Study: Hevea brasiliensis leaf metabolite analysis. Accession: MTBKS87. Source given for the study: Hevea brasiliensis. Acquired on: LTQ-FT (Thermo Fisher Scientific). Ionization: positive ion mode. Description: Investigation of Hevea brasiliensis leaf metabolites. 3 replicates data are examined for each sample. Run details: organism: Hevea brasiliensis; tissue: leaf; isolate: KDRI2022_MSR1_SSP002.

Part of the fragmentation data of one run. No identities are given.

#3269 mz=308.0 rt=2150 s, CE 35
# mass/charge	height
175.0	86
180.1	30
202.0	289
208.1	70
209.1	87
216.1	21
223.1	21
238.0	31
244.1	869
245.1	119
266.0	502
280.0	1000

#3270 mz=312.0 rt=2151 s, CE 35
# mass/charge	height
177.1	60
179.0	28
204.0	194
206.0	91
209.1	27
210.1	58
211.1	65
242.0	33
246.0	590
247.1	104
248.1	318
249.1	44
269.9	461
283.9	1000

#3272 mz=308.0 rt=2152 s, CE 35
# mass/charge	height
175.1	89
180.1	34
202.0	289
208.1	71
209.2	94
216.0	23
223.0	26
238.1	28
244.0	888
245.0	133
265.9	500
280.0	1000

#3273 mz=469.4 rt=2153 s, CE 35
# mass/charge	height
249.2	348
307.3	251
333.1	1000
335.3	322
336.5	209
339.9	237
358.9	237
387.8	226
423.1	449
445.2	782
451.1	462
452.1	295
455.0	272
460.1	863

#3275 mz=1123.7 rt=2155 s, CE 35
# mass/charge	height
863.4	26
994.6	74
1037.6	38
1065.6	1000
1066.7	34
1095.6	33
1105.6	251

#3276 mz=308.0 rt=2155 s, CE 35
# mass/charge	height
175.0	85
180.1	34
202.0	273
208.0	77
209.1	90
238.1	26
244.0	842
245.1	120
265.9	520
280.0	1000

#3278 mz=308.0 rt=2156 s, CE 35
# mass/charge	height
175.0	79
180.1	28
202.1	305
208.1	80
209.1	87
216.0	23
223.0	32
238.1	32
244.1	886
245.1	127
265.9	521
280.1	1000

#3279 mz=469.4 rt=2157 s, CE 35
# mass/charge	height
260.6	85
307.1	181
333.2	1000
334.3	80
335.1	131
379.0	57
423.1	219
433.3	74
444.9	127
451.2	273
452.4	76
454.5	87
455.9	58
460.0	234

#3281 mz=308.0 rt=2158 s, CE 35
# mass/charge	height
175.1	87
180.2	29
202.0	295
208.1	75
209.2	81
238.0	28
244.0	859
245.1	123
266.0	548
280.0	1000

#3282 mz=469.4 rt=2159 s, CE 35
# mass/charge	height
289.4	91
304.2	158
333.1	1000
333.9	105
335.2	89
393.2	125
400.8	147
409.6	98
423.3	214
441.2	100
445.3	164
451.2	265
459.6	153
460.5	228

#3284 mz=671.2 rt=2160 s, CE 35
# mass/charge	height
207.1	1000
303.1	634
345.2	27
351.1	206
368.5	51
369.1	517
491.4	34
509.3	23
516.2	128
519.2	45
548.3	51
625.5	27
639.2	133
653.2	57

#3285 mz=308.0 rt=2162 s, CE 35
# mass/charge	height
174.9	91
180.1	33
202.1	286
208.1	71
209.1	88
216.1	21
238.1	29
244.1	890
245.1	132
266.0	476
280.0	1000

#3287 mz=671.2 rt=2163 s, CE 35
# mass/charge	height
207.2	1000
303.1	534
345.1	31
351.1	132
369.1	514
516.1	131
548.3	72
639.3	117
653.1	39

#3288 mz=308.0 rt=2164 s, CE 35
# mass/charge	height
175.1	82
180.1	35
202.0	292
208.1	76
209.2	85
216.1	25
237.9	28
244.1	869
245.1	116
265.9	497
280.0	1000

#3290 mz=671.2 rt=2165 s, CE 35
# mass/charge	height
207.1	1000
303.1	611
345.1	51
350.6	38
351.3	119
369.0	533
451.1	75
451.8	41
509.3	38
516.3	215
548.2	71
624.9	51
639.3	142
653.3	72

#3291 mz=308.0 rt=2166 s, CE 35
# mass/charge	height
175.0	86
180.1	36
202.0	281
208.1	70
209.2	81
216.1	21
238.0	26
244.0	870
245.1	120
266.0	534
280.0	1000

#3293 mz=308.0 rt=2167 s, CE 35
# mass/charge	height
175.1	73
180.1	26
202.0	280
208.1	77
209.1	87
216.1	22
223.1	25
238.0	29
244.1	857
245.2	134
266.0	528
280.0	1000

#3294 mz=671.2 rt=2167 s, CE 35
# mass/charge	height
207.1	1000
303.1	720
351.2	148
369.0	632
451.1	668
451.8	564
458.4	607
491.4	148
509.4	217
516.2	222
548.2	216
624.9	140
639.4	333
653.1	229

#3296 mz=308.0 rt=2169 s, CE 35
# mass/charge	height
175.0	81
180.1	32
202.1	286
208.1	71
209.1	99
216.1	25
223.0	22
238.1	32
244.1	889
245.1	123
266.0	504
280.0	1000

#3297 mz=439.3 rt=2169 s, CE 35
# mass/charge	height
272.8	152
277.1	237
291.1	134
308.5	456
309.2	509
329.1	366
366.6	130
393.3	128
411.2	203
415.4	123
421.3	1000
424.2	123
428.2	109
429.7	250

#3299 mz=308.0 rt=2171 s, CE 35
# mass/charge	height
175.0	75
180.1	30
202.0	285
208.1	80
209.1	97
216.1	21
223.0	27
237.9	30
244.1	868
245.1	123
265.9	505
280.0	1000

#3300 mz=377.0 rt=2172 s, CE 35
# mass/charge	height
308.0	367
309.0	1000

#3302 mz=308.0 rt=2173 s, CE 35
# mass/charge	height
175.0	91
180.1	29
202.0	311
208.1	77
209.2	92
216.0	24
238.1	31
244.0	907
245.1	129
265.9	520
280.0	1000

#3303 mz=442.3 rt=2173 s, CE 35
# mass/charge	height
145.0	69
163.0	108
258.7	274
262.3	63
263.0	136
292.2	64
293.0	654
294.4	167
295.1	1000
310.3	65
418.0	82
424.4	985
425.2	107
432.7	103

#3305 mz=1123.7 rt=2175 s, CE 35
# mass/charge	height
863.4	28
994.6	76
1037.6	41
1065.6	1000
1066.7	29
1095.6	35
1105.7	244

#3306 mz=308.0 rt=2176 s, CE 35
# mass/charge	height
174.9	95
180.2	34
202.1	273
208.1	79
209.1	88
216.1	24
223.0	24
238.0	33
244.0	911
245.1	120
265.9	528
280.0	1000

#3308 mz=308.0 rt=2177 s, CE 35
# mass/charge	height
175.0	81
180.2	31
202.0	278
208.1	78
209.2	97
216.1	23
238.0	22
244.1	876
245.1	128
266.0	536
280.0	1000

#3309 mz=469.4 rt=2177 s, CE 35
# mass/charge	height
279.1	84
307.2	108
337.2	605
400.8	104
422.9	108
436.3	117
444.7	1000
445.5	72
449.2	167
451.2	223
453.9	281
455.1	93
460.0	244
460.8	122

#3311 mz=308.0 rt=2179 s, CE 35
# mass/charge	height
175.1	85
180.1	34
202.0	297
208.1	74
209.1	101
216.0	20
223.0	21
238.1	35
244.1	907
245.1	129
266.0	514
280.0	1000

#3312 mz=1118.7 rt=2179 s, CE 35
# mass/charge	height
683.3	328
715.0	240
733.4	426
780.5	255
911.4	321
951.5	272
1054.9	458
1086.3	265
1088.2	1000
1089.5	288
1094.7	332
1100.0	401
1100.7	367
1103.0	456

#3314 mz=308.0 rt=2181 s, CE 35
# mass/charge	height
175.0	85
180.0	37
202.0	290
208.1	71
209.2	95
216.1	25
223.0	20
238.0	30
244.1	856
245.1	121
266.0	517
280.0	1000

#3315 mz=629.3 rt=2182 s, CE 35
# mass/charge	height
303.1	107
417.1	82
449.3	67
466.9	74
560.8	128
581.3	122
583.2	245
585.3	94
593.3	193
599.3	162
604.8	81
611.3	1000
614.0	85
620.4	93

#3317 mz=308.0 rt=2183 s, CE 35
# mass/charge	height
175.0	87
180.2	30
202.0	286
208.1	78
209.2	99
216.1	23
223.1	23
238.0	25
244.1	874
245.1	119
265.9	503
280.0	1000

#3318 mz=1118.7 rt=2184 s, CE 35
# mass/charge	height
818.5	495
829.7	296
923.8	509
937.1	352
941.3	506
956.7	336
990.4	500
1048.6	329
1070.4	448
1071.6	296
1088.4	1000
1089.4	538
1100.6	985
1103.4	302

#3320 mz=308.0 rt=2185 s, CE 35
# mass/charge	height
175.1	83
180.1	42
202.0	286
208.1	77
209.1	90
216.1	25
223.0	24
238.0	28
244.0	874
245.1	121
266.0	543
280.0	1000

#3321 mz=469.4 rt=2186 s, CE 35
# mass/charge	height
249.1	186
307.2	351
332.7	243
348.8	186
358.9	197
401.0	667
423.0	1000
431.2	198
433.1	345
441.0	173
444.7	461
451.2	956
460.1	850
460.8	223

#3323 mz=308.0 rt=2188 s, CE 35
# mass/charge	height
175.0	84
180.1	36
202.0	279
208.2	73
209.2	91
238.0	29
244.0	928
245.1	113
266.0	522
280.0	1000

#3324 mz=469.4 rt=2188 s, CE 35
# mass/charge	height
297.7	326
307.1	646
400.8	596
410.0	364
415.1	306
423.0	746
425.6	420
430.5	319
433.2	544
444.9	359
451.3	1000
454.2	568
459.7	779
460.4	720

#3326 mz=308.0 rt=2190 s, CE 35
# mass/charge	height
175.0	82
180.0	31
202.0	274
208.0	77
209.1	89
216.1	22
223.0	21
238.0	27
244.1	839
245.2	132
266.1	509
280.0	1000

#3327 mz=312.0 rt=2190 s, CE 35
# mass/charge	height
177.1	52
204.0	183
206.0	100
209.1	28
210.1	55
211.1	59
242.0	26
246.1	497
247.1	111
248.1	280
249.1	38
269.9	450
279.1	31
283.9	1000

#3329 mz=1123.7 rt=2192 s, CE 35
# mass/charge	height
863.5	23
898.6	20
994.6	77
1037.6	41
1065.6	1000
1066.6	31
1095.7	34
1105.6	243

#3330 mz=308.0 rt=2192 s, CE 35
# mass/charge	height
175.0	82
180.1	30
202.0	299
208.1	80
209.1	94
216.0	23
223.0	22
238.0	36
244.1	875
245.1	119
266.0	495
280.0	1000

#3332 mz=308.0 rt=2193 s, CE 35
# mass/charge	height
175.1	94
180.0	32
202.0	296
208.1	81
209.1	104
216.1	22
238.1	31
244.1	907
245.1	126
265.9	526
280.0	1000

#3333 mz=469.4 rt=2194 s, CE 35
# mass/charge	height
307.2	132
388.3	235
400.9	119
421.9	168
423.1	243
433.4	187
444.8	1000
445.8	258
451.2	425
452.1	120
453.8	510
455.0	183
460.1	616
460.8	209

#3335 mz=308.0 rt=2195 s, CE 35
# mass/charge	height
175.1	86
180.1	31
202.0	301
208.1	79
209.2	87
216.0	22
223.1	30
238.1	35
244.1	903
245.1	124
266.0	519
280.0	1000

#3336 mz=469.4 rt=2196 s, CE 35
# mass/charge	height
289.0	214
307.1	172
333.0	233
379.1	246
401.1	216
421.8	190
423.1	238
436.5	171
441.2	288
444.9	1000
451.3	707
452.4	273
453.8	306
460.2	680

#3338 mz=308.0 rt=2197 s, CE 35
# mass/charge	height
175.0	90
180.2	29
202.0	300
208.1	69
209.2	94
216.1	21
223.0	20
238.0	31
244.1	855
245.1	122
266.0	483
280.0	1000

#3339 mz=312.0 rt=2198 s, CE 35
# mass/charge	height
177.0	53
179.1	29
204.0	179
206.0	88
209.1	36
210.1	42
211.1	67
246.0	573
247.1	105
248.1	263
249.1	43
269.9	464
279.2	31
283.9	1000

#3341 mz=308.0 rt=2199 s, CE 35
# mass/charge	height
175.0	79
180.0	37
202.1	268
208.1	80
209.2	97
216.1	23
223.1	24
238.0	27
244.1	887
245.1	119
266.0	504
280.0	1000

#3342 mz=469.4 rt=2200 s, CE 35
# mass/charge	height
307.3	227
332.9	166
409.3	282
421.3	210
423.2	1000
431.3	164
437.4	160
440.8	245
445.0	939
445.8	179
451.0	796
454.0	565
455.0	236
460.3	469

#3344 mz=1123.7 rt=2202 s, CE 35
# mass/charge	height
863.4	25
994.6	72
1037.6	35
1065.6	1000
1066.6	29
1095.6	34
1105.6	236

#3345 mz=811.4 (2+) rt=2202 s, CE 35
# mass/charge	height
666.1	129
680.2	482
681.1	80
722.4	63
723.1	104
736.7	1000
737.5	171
787.8	68
788.6	151
801.7	57
1065.5	61
1164.5	124
1165.6	129
1222.6	55

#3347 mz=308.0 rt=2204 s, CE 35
# mass/charge	height
175.0	85
180.1	29
202.0	278
208.1	75
209.1	106
223.0	24
238.0	25
244.0	904
245.0	117
266.0	528
280.0	1000

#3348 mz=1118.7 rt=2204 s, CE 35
# mass/charge	height
712.4	285
846.7	302
1013.7	1000
1014.3	271
1037.4	411
1052.2	306
1071.5	676
1074.8	453
1086.3	492
1088.4	780
1100.4	574
1101.5	315
1102.6	336
1106.7	281

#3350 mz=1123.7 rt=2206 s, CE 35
# mass/charge	height
863.4	23
994.6	71
1037.6	40
1065.6	1000
1066.7	34
1095.6	36
1105.7	237

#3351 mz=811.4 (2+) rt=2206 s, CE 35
# mass/charge	height
666.2	141
680.2	489
681.0	108
722.7	122
736.7	1000
737.5	178
788.2	172
789.0	73
793.3	68
801.7	56
1065.5	61
1164.5	121
1165.5	125
1221.6	57

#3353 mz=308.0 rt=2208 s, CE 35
# mass/charge	height
175.0	86
180.0	35
202.0	270
208.1	77
209.1	89
238.1	28
244.1	863
245.1	116
266.0	498
280.0	1000

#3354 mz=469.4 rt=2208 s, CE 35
# mass/charge	height
401.1	696
409.1	219
410.5	324
414.9	256
423.1	1000
425.1	276
437.2	264
442.2	254
445.0	272
451.1	883
452.4	328
454.2	292
455.3	250
459.8	542

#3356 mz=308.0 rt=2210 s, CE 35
# mass/charge	height
175.0	88
180.1	39
202.0	268
208.0	77
209.2	86
216.1	23
223.0	25
238.1	28
244.1	874
245.1	115
265.9	533
280.0	1000

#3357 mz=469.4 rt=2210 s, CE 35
# mass/charge	height
307.4	404
317.1	200
333.0	221
345.3	207
422.1	207
423.0	1000
425.3	208
433.2	216
437.3	545
445.1	409
451.1	564
452.2	290
454.1	296
459.8	355
